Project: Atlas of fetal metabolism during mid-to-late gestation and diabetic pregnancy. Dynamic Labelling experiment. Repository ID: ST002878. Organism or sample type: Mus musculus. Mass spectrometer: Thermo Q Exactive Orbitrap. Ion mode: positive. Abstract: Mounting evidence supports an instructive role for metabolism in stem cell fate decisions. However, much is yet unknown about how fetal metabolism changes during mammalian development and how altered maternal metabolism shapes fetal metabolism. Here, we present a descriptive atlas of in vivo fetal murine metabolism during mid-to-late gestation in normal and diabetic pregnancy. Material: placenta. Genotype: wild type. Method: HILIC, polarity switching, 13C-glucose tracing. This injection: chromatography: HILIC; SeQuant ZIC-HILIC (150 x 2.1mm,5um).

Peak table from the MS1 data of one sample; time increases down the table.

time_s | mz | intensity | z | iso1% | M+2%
1026 | 454.8684 | 5.0e3 | - | - | -
1026 | 332.1839 | 3.1e3 | - | - | -
1029 | 313.9324 | 2.8e3 | - | - | -
1029 | 85.0763 | 2.5e3 | - | - | -
1029 | 406.2206 | 2.3e3 | - | - | -
1032 | 151.0862 | 3.2e3 | - | - | -
1032 | 187.0960 | 3.1e3 | - | - | -
1032 | 262.1427 | 3.1e3 | - | - | -
1036 | 103.0867 | 2.5e3 | - | - | -
1036 | 362.0214 | 2.3e3 | - | - | -
1039 | 202.0678 | 5.9e3 | - | - | -
1042 | 182.1171 | 3.0e3 | - | - | -
1042 | 432.8862 | 2.7e3 | - | - | -
1045 | 244.1323 | 2.2e3 | - | - | -
1049 | 158.0960 | 2.7e3 | - | - | -
1049 | 194.1364 | 2.7e3 | - | - | -
1049 | 193.0016 | 2.6e3 | - | - | -
1052 | 113.1154 | 5.2e4 | - | - | -
1052 | 375.9358 | 1.7e4 | - | - | -
1052 | 85.0651 | 3.0e3 | - | - | -
1052 | 224.1270 | 2.8e3 | - | - | -
1052 | 121.0268 | 2.8e3 | - | - | -
1055 | 102.0131 | 5.4e4 | - | - | -
1055 | 421.1713 | 4.2e3 | - | - | -
1055 | 452.3192 | 3.3e3 | - | - | -
1055 | 133.0856 | 3.2e3 | - | - | -
1055 | 140.1066 | 3.0e3 | - | - | -
1055 | 145.0967 | 2.7e3 | - | - | -
1059 | 119.0395 | 6.8e4 | - | - | -
1059 | 212.1141 | 4.6e3 | - | - | -
1059 | 234.0882 | 3.9e3 | - | - | -
1059 | 165.0906 | 3.6e3 | - | - | -
1059 | 379.8984 | 3.3e3 | - | - | -
1059 | 199.1434 | 2.7e3 | - | - | -
1062 | 206.0663 | 3.0e3 | - | - | -
1062 | 294.2051 | 3.0e3 | - | - | -
1062 | 115.0865 | 2.9e3 | - | - | -
1062 | 256.2623 | 2.9e3 | - | - | -
1062 | 392.2857 | 2.7e3 | - | - | -
1062 | 105.0699 | 2.6e3 | - | - | -
1062 | 299.2568 | 2.6e3 | - | - | -
1065 | 452.8788 | 1.6e4 | - | - | -
1065 | 227.2000 | 3.0e3 | - | - | -
1065 | 170.0807 | 2.3e3 | - | - | -
1068 | 354.9084 | 3.6e3 | - | - | -
1068 | 115.9640 | 3.2e3 | - | - | -
1068 | 299.9556 | 2.1e3 | - | - | -
1072 | 130.1224 | 2.5e3 | - | - | -
1072 | 223.1682 | 2.5e3 | - | - | -
1075 | 126.0660 | 3.0e3 | - | - | -
1075 | 171.1200 | 2.7e3 | - | - | -
1075 | 151.0498 | 2.4e3 | - | - | -
1078 | 209.0681 | 1.6e4 | - | - | -
1078 | 277.0938 | 3.5e3 | - | - | -
1078 | 99.0806 | 3.5e3 | - | - | -
1078 | 166.0858 | 3.3e3 | - | - | -
1078 | 212.1636 | 2.9e3 | - | - | -
1078 | 97.0762 | 2.6e3 | - | - | -
1078 | 148.0600 | 2.6e3 | - | - | -
1078 | 231.1333 | 2.5e3 | - | - | -
1078 | 259.9637 | 2.4e3 | - | - | -
1078 | 173.0164 | 2.4e3 | - | - | -
1081 | 271.2255 | 3.1e3 | - | - | -
1081 | 73.0652 | 3.1e3 | - | - | -
1081 | 126.0538 | 3.0e3 | - | - | -
1081 | 96.0446 | 2.9e3 | - | - | -
1081 | 313.9407 | 2.9e3 | - | - | -
1081 | 194.1364 | 2.8e3 | - | - | -
1085 | 161.0497 | 4.4e3 | - | - | -
1085 | 118.0684 | 3.7e3 | - | - | -
1085 | 354.9172 | 3.1e3 | - | - | -
1085 | 322.8780 | 3.1e3 | - | - | -
1085 | 179.1061 | 2.8e3 | - | - | -
1085 | 151.0862 | 2.6e3 | - | - | -
1085 | 340.9142 | 2.6e3 | - | - | -
1085 | 414.8756 | 2.6e3 | - | - | -
1088 | 221.0164 | 9.8e3 | - | - | -
1088 | 418.8913 | 3.3e3 | - | - | -
1088 | 394.8752 | 2.8e3 | - | - | -
1088 | 158.0960 | 2.5e3 | - | - | -
1091 | 438.8394 | 1.5e4 | - | - | -
1091 | 313.9326 | 3.2e3 | - | - | -
1094 | 111.0917 | 3.6e3 | - | - | -
1098 | 101.0792 | 3.1e3 | - | - | -
1098 | 262.1233 | 2.9e3 | - | - | -
1101 | 119.0394 | 7.2e4 | - | - | -
1101 | 137.0649 | 5.1e3 | - | - | -
1101 | 234.0880 | 3.9e3 | - | - | -
1101 | 126.0544 | 3.6e3 | - | - | -
1101 | 431.8891 | 3.2e3 | - | - | -
1101 | 567.9779 | 2.0e3 | - | - | -
1104 | 102.0131 | 6.0e4 | - | - | -
1104 | 147.0760 | 2.8e3 | - | - | -
1104 | 298.9583 | 2.5e3 | - | - | -
1104 | 174.1120 | 2.5e3 | - | - | -
1107 | 198.1232 | 3.3e3 | - | - | -
1107 | 234.0640 | 3.1e3 | - | - | -
1111 | 498.8460 | 3.1e3 | - | - | -
1111 | 227.1265 | 2.7e3 | - | - | -
1111 | 136.1117 | 2.3e3 | - | - | -
1114 | 238.1790 | 3.4e3 | - | - | -
1114 | 290.9168 | 3.2e3 | - | - | -
1114 | 240.1698 | 3.0e3 | - | - | -
1114 | 195.1376 | 3.0e3 | - | - | -
1114 | 226.9037 | 2.6e3 | - | - | -
1117 | 149.1169 | 3.2e3 | - | - | -
1121 | 139.0862 | 4.0e3 | - | - | -
1121 | 223.0955 | 3.1e3 | - | - | -
1121 | 188.1279 | 3.1e3 | - | - | -
1121 | 223.1682 | 2.7e3 | - | - | -
1121 | 150.0910 | 2.6e3 | - | - | -
1121 | 145.0967 | 2.6e3 | - | - | -
1124 | 112.0757 | 7.1e3 | - | - | -
1124 | 155.0811 | 3.2e3 | - | - | -
1124 | 344.8866 | 2.7e3 | - | - | -
1124 | 120.0555 | 2.7e3 | - | - | -
1124 | 313.9325 | 2.5e3 | - | - | -
1127 | 119.0395 | 7.9e4 | - | - | -
1127 | 102.0131 | 6.6e4 | - | - | -
1127 | 212.0806 | 1.4e4 | - | - | -
1127 | 112.1160 | 4.0e3 | - | - | -
1127 | 332.1840 | 3.6e3 | - | - | -
1127 | 352.9361 | 3.1e3 | - | - | -
1127 | 322.8779 | 2.9e3 | - | - | -
1127 | 244.1899 | 2.8e3 | - | - | -
1127 | 110.0965 | 2.6e3 | - | - | -
1130 | 234.0880 | 4.2e3 | - | - | -
1130 | 213.1476 | 2.5e3 | - | - | -
1134 | 171.1007 | 4.9e3 | - | - | -
1134 | 362.0217 | 2.9e3 | - | - | -
1134 | 187.0961 | 2.9e3 | - | - | -
1134 | 280.0954 | 2.6e3 | - | - | -
1134 | 161.1361 | 2.3e3 | - | - | -
1137 | 476.8356 | 4.4e3 | - | - | -
1137 | 121.9660 | 2.9e3 | - | - | -
1137 | 168.1015 | 2.5e3 | - | - | -
1137 | 156.0417 | 2.3e3 | - | - | -
1137 | 226.9036 | 2.2e3 | - | - | -
1140 | 379.8985 | 3.6e3 | - | - | -
1140 | 271.2257 | 3.2e3 | - | - | -
1140 | 101.0792 | 3.0e3 | - | - | -
1140 | 100.9791 | 2.8e3 | - | - | -
1140 | 299.2568 | 2.7e3 | - | - | -
1143 | 375.9022 | 8.9e3 | - | - | -
1143 | 96.0639 | 3.6e3 | - | - | -
1143 | 340.9143 | 3.1e3 | - | - | -
1143 | 213.1097 | 2.7e3 | - | - | -
1147 | 102.0131 | 6.5e4 | - | - | -
1147 | 344.2264 | 3.4e3 | - | - | -
1147 | 452.3196 | 3.0e3 | - | - | -
1150 | 213.0939 | 2.6e4 | - | - | -
1150 | 234.0882 | 4.3e3 | - | - | -
1157 | 496.8679 | 4.2e3 | - | - | -
1157 | 209.0593 | 3.3e3 | - | - | -
1157 | 98.0714 | 3.2e3 | - | - | -
1157 | 102.1279 | 3.2e3 | - | - | -
1157 | 275.9225 | 3.0e3 | - | - | -
1157 | 240.9424 | 3.0e3 | - | - | -
1157 | 410.0161 | 2.9e3 | - | - | -
1157 | 138.0910 | 2.7e3 | - | - | -
1160 | 112.0757 | 7.7e3 | - | - | -
1160 | 312.8986 | 6.1e3 | - | - | -
1160 | 98.0966 | 3.5e3 | - | - | -
1160 | 285.1794 | 3.3e3 | - | - | -
1160 | 140.1066 | 3.0e3 | - | - | -
1160 | 471.8813 | 2.9e3 | - | - | -
1160 | 193.1580 | 2.7e3 | - | - | -
1160 | 95.0397 | 2.5e3 | - | - | -
1163 | 388.2524 | 2.9e3 | - | - | -
1163 | 284.9192 | 2.8e3 | - | - | -
1163 | 300.9086 | 2.7e3 | - | - | -
1166 | 193.0942 | 6.5e4 | 1 | 11 | -
1166 | 374.9018 | 6.4e4 | - | - | -
1166 | 259.9635 | 3.0e3 | - | - | -
1166 | 162.0701 | 2.7e3 | - | - | -
1170 | 400.8812 | 7.7e3 | - | - | -
1170 | 394.8752 | 3.2e3 | - | - | -
1170 | 155.0810 | 3.1e3 | - | - | -
1170 | 165.0906 | 3.0e3 | - | - | -
1173 | 212.1111 | 8.5e3 | - | - | -
1173 | 264.1582 | 3.0e3 | - | - | -
1176 | 445.1179 | 4.3e3 | - | - | -
1176 | 113.1091 | 3.3e3 | - | - | -
1176 | 344.2262 | 2.9e3 | - | - | -
1180 | 594.8051 | 3.1e3 | - | - | -
1183 | 124.1119 | 3.8e3 | - | - | -
1183 | 313.9405 | 3.7e3 | - | - | -
1183 | 168.1014 | 3.1e3 | - | - | -
1183 | 189.1338 | 2.5e3 | - | - | -
1187 | 271.2255 | 2.7e3 | - | - | -
1190 | 212.1140 | 7.6e3 | - | - | -
1190 | 121.0267 | 4.9e3 | - | - | -
1190 | 212.0710 | 4.7e3 | - | - | -
1190 | 151.0861 | 3.3e3 | - | - | -
1190 | 213.1838 | 3.0e3 | - | - | -
1190 | 209.1535 | 3.0e3 | - | - | -
1190 | 376.9268 | 2.7e3 | - | - | -
1190 | 382.8749 | 2.7e3 | - | - | -
1193 | 170.0807 | 3.2e3 | - | - | -
1193 | 149.1169 | 2.5e3 | - | - | -
1196 | 112.1160 | 3.8e3 | - | - | -
1196 | 236.0806 | 3.7e3 | - | - | -
1196 | 166.0858 | 2.9e3 | - | - | -
1196 | 110.1045 | 2.5e3 | - | - | -
1196 | 186.1847 | 2.3e3 | - | - | -
1200 | 554.8130 | 9.0e3 | - | - | -
1200 | 280.9824 | 7.3e3 | - | - | -
1200 | 212.0606 | 6.4e3 | - | - | -
1200 | 376.8991 | 5.7e3 | - | - | -
1200 | 439.8390 | 3.8e3 | - | - | -
1200 | 410.0162 | 3.3e3 | - | - | -
1200 | 279.1001 | 2.8e3 | - | - | -
1200 | 156.9896 | 2.4e3 | - | - | -
1203 | 556.8514 | 4.6e3 | - | - | -
1203 | 472.8652 | 2.9e3 | - | - | -
1206 | 542.8134 | 2.8e3 | - | - | -
1206 | 274.9584 | 2.8e3 | - | - | -
1206 | 88.0219 | 2.7e3 | - | - | -
1209 | 690.7935 | 7.2e3 | - | - | -
1209 | 198.9959 | 2.7e3 | - | - | -
1209 | 101.0792 | 2.5e3 | - | - | -
1209 | 373.9437 | 2.4e3 | - | - | -
1213 | 171.1200 | 4.1e3 | - | - | -
1213 | 213.1087 | 3.9e3 | - | - | -
1213 | 262.1427 | 3.6e3 | - | - | -
1213 | 452.3194 | 2.9e3 | - | - | -
1213 | 174.0130 | 2.7e3 | - | - | -
1216 | 213.0939 | 3.0e4 | - | - | -
1216 | 338.9064 | 1.1e4 | - | - | -
1216 | 212.1270 | 8.8e3 | - | - | -
1216 | 234.0883 | 5.1e3 | - | - | -
1216 | 394.8885 | 5.0e3 | - | - | -
1216 | 438.8819 | 4.6e3 | - | - | -
1216 | 290.9168 | 4.3e3 | - | - | -
1216 | 171.1008 | 4.3e3 | - | - | -
1216 | 177.1270 | 3.6e3 | - | - | -
1216 | 212.0658 | 3.6e3 | - | - | -
1216 | 96.0446 | 3.4e3 | - | - | -
1216 | 212.1204 | 3.2e3 | - | - | -
1216 | 83.0859 | 3.2e3 | - | - | -
1216 | 399.1426 | 3.1e3 | - | - | -
1216 | 138.0170 | 2.9e3 | - | - | -
1216 | 235.0742 | 2.7e3 | - | - | -
1216 | 232.1170 | 2.5e3 | - | - | -
1219 | 197.0164 | 5.2e4 | - | - | -
1219 | 261.1200 | 2.9e4 | - | - | -
1219 | 297.9590 | 2.2e4 | - | - | -
1219 | 378.8989 | 2.0e4 | 1 | 19 | -
1219 | 256.9827 | 1.8e4 | - | - | -
1219 | 179.9898 | 1.7e4 | - | - | -
1219 | 254.0625 | 7.1e3 | - | - | -
1219 | 316.9115 | 4.7e3 | - | - | -
1219 | 471.8813 | 3.8e3 | - | - | -
1219 | 332.1840 | 3.4e3 | - | - | -
1219 | 432.8866 | 3.3e3 | - | - | -
1219 | 212.1382 | 3.2e3 | - | - | -
1219 | 188.1279 | 3.1e3 | - | - | -
1219 | 282.9242 | 2.9e3 | - | - | -
1219 | 223.0954 | 2.8e3 | - | - | -
1222 | 334.9093 | 8.6e3 | - | - | -
1222 | 810.7372 | 6.0e3 | - | - | -
1222 | 431.8889 | 5.2e3 | - | - | -
1222 | 353.9197 | 5.0e3 | - | - | -
1222 | 215.0156 | 4.7e3 | - | - | -
1222 | 313.9820 | 4.3e3 | - | - | -
1222 | 317.9328 | 3.7e3 | - | - | -
1222 | 393.9045 | 3.4e3 | - | - | -
1222 | 354.9170 | 3.3e3 | - | - | -
1222 | 195.1126 | 2.6e3 | - | - | -
1222 | 258.9659 | 2.5e3 | - | - | -
1226 | 198.0004 | 6.8e4 | - | - | -
1226 | 311.9437 | 3.6e4 | - | - | -
1226 | 257.9667 | 2.6e4 | - | - | -
1226 | 234.9507 | 7.6e3 | - | - | -
1226 | 335.9434 | 5.7e3 | - | - | -
1226 | 235.9637 | 5.4e3 | - | - | -
1226 | 382.8750 | 3.3e3 | - | - | -
1226 | 112.1081 | 3.2e3 | - | - | -
1226 | 131.0812 | 3.0e3 | - | - | -
1229 | 368.8936 | 4.3e3 | - | - | -
1229 | 198.9998 | 4.3e3 | - | - | -
1229 | 313.9324 | 4.0e3 | - | - | -
1229 | 187.1071 | 3.9e3 | - | - | -
1229 | 314.1779 | 3.4e3 | - | - | -
1232 | 294.9299 | 5.9e3 | - | - | -
1232 | 569.9537 | 4.4e3 | - | - | -
1232 | 216.0943 | 3.3e3 | - | - | -
1232 | 227.2001 | 3.0e3 | - | - | -
1235 | 274.9930 | 2.0e4 | - | - | -
1235 | 318.9376 | 8.9e3 | - | - | -
1235 | 315.0784 | 6.2e3 | - | - | -
1235 | 572.8240 | 5.8e3 | - | - | -
1235 | 356.8903 | 3.6e3 | - | - | -
1235 | 133.0856 | 3.5e3 | - | - | -
1235 | 162.0700 | 2.8e3 | - | - | -
1239 | 174.0004 | 6.8e4 | - | - | -
1239 | 144.0425 | 1.4e4 | - | - | -
1239 | 390.8756 | 9.5e3 | - | - | -
1239 | 453.8699 | 9.4e3 | - | - | -
1239 | 312.9431 | 5.4e3 | - | - | -
1239 | 183.1376 | 3.6e3 | - | - | -
1239 | 472.8651 | 3.5e3 | - | - | -
1239 | 213.1108 | 3.4e3 | - | - | -
1239 | 282.2778 | 3.1e3 | - | - | -
1239 | 188.0913 | 2.9e3 | - | - | -
1239 | 201.1116 | 2.8e3 | - | - | -
1242 | 273.9590 | 2.2e4 | - | - | -
1242 | 112.0756 | 8.3e3 | - | - | -
1242 | 277.9564 | 8.1e3 | - | - | -
1242 | 275.9425 | 7.0e3 | - | - | -
1242 | 156.0023 | 6.3e3 | - | - | -
1242 | 498.8458 | 3.6e3 | - | - | -
1242 | 83.0858 | 3.5e3 | - | - | -
1242 | 394.8754 | 3.3e3 | - | - | -
1242 | 172.1095 | 3.0e3 | - | - | -
1242 | 196.0963 | 2.3e3 | - | - | -
1245 | 293.9330 | 1.4e4 | - | - | -
1245 | 250.9933 | 1.0e4 | - | - | -
1245 | 545.9964 | 8.2e3 | - | - | -
1245 | 216.9528 | 7.6e3 | - | - | -
1245 | 334.9594 | 4.3e3 | - | - | -
1245 | 160.9665 | 3.6e3 | - | - | -
1245 | 100.9791 | 3.5e3 | - | - | -
1245 | 137.0648 | 3.4e3 | - | - | -
1249 | 351.9360 | 3.0e4 | - | - | -
1249 | 538.8369 | 5.5e3 | - | - | -
1249 | 223.9794 | 4.5e3 | - | - | -
1249 | 132.1016 | 4.3e3 | - | - | -
1249 | 195.9822 | 4.2e3 | - | - | -
1249 | 259.9636 | 3.7e3 | - | - | -
1249 | 347.9647 | 3.3e3 | - | - | -
1249 | 174.0130 | 3.1e3 | - | - | -
1249 | 354.9081 | 3.0e3 | - | - | -
1249 | 174.1119 | 2.9e3 | - | - | -
1249 | 370.1844 | 2.5e3 | - | - | -
1249 | 279.0999 | 2.4e3 | - | - | -
1252 | 102.0131 | 7.5e4 | - | - | -
1252 | 233.9668 | 7.0e4 | - | - | -
1252 | 174.9844 | 1.1e4 | - | - | -
1252 | 494.8472 | 1.1e4 | - | - | -
1252 | 300.9215 | 8.8e3 | - | - | -
1252 | 100.0395 | 7.2e3 | - | - | -
1252 | 663.9645 | 4.4e3 | - | - | -
1252 | 175.0000 | 4.4e3 | - | - | -
1252 | 329.9539 | 4.1e3 | - | - | -
1252 | 98.0966 | 3.5e3 | - | - | -
1252 | 262.1426 | 3.4e3 | - | - | -
1252 | 137.0593 | 3.2e3 | - | - | -
1252 | 344.2264 | 3.0e3 | - | - | -
1252 | 177.1270 | 2.6e3 | - | - | -
1255 | 155.9898 | 2.4e4 | - | - | -
1255 | 78.0134 | 1.1e4 | - | - | -
1255 | 234.9667 | 7.0e3 | - | - | -
1255 | 156.9739 | 6.2e3 | - | - | -
1255 | 346.9805 | 6.1e3 | - | - | -
1255 | 150.1120 | 5.6e3 | - | - | -
1255 | 360.9009 | 5.5e3 | - | - | -
1255 | 277.0938 | 5.4e3 | - | - | -
1255 | 278.9402 | 5.3e3 | - | - | -
1255 | 226.1065 | 5.2e3 | - | - | -
1255 | 212.0710 | 5.1e3 | - | - | -
1255 | 454.8544 | 5.1e3 | - | - | -
1255 | 266.9134 | 3.6e3 | - | - | -
1255 | 262.1233 | 3.5e3 | - | - | -
1255 | 165.0906 | 3.1e3 | - | - | -
1255 | 73.0652 | 2.9e3 | - | - | -
1255 | 209.0593 | 2.7e3 | - | - | -
1255 | 299.2569 | 2.6e3 | - | - | -
1255 | 184.0632 | 2.5e3 | - | - | -
1258 | 352.9199 | 3.7e4 | - | - | -
1258 | 180.0022 | 1.3e4 | - | - | -
1258 | 148.0600 | 3.8e3 | - | - | -
1258 | 162.0756 | 3.6e3 | - | - | -
1258 | 85.0651 | 3.5e3 | - | - | -
1258 | 144.0362 | 2.7e3 | - | - | -
1258 | 240.9425 | 2.7e3 | - | - | -
1258 | 129.1271 | 2.5e3 | - | - | -
1258 | 276.9321 | 2.4e3 | - | - | -
1261 | 252.0479 | 1.0e4 | - | - | -
1261 | 198.9959 | 3.4e3 | - | - | -
1261 | 115.9640 | 3.2e3 | - | - | -
1261 | 110.0965 | 3.2e3 | - | - | -
1261 | 258.9660 | 3.1e3 | - | - | -
1265 | 251.0536 | 9.9e3 | - | - | -
1265 | 199.9967 | 5.3e3 | - | - | -
1265 | 126.0546 | 4.2e3 | - | - | -
1268 | 102.0131 | 7.9e4 | - | - | -
1268 | 213.1837 | 3.3e3 | - | - | -
1271 | 259.9636 | 2.5e3 | - | - | -
1271 | 271.2253 | 2.4e3 | - | - | -
1275 | 274.9430 | 6.4e4 | - | - | -
1275 | 163.0289 | 3.6e4 | - | - | -
1275 | 156.9864 | 1.2e4 | - | - | -
1275 | 212.1169 | 5.1e3 | - | - | -
1275 | 143.0699 | 4.3e3 | - | - | -
1275 | 234.0640 | 4.0e3 | - | - | -
1275 | 340.9144 | 3.8e3 | - | - | -
1275 | 373.9436 | 2.6e3 | - | - | -
1278 | 251.9772 | 9.5e3 | - | - | -
1278 | 140.0130 | 3.3e3 | - | - | -
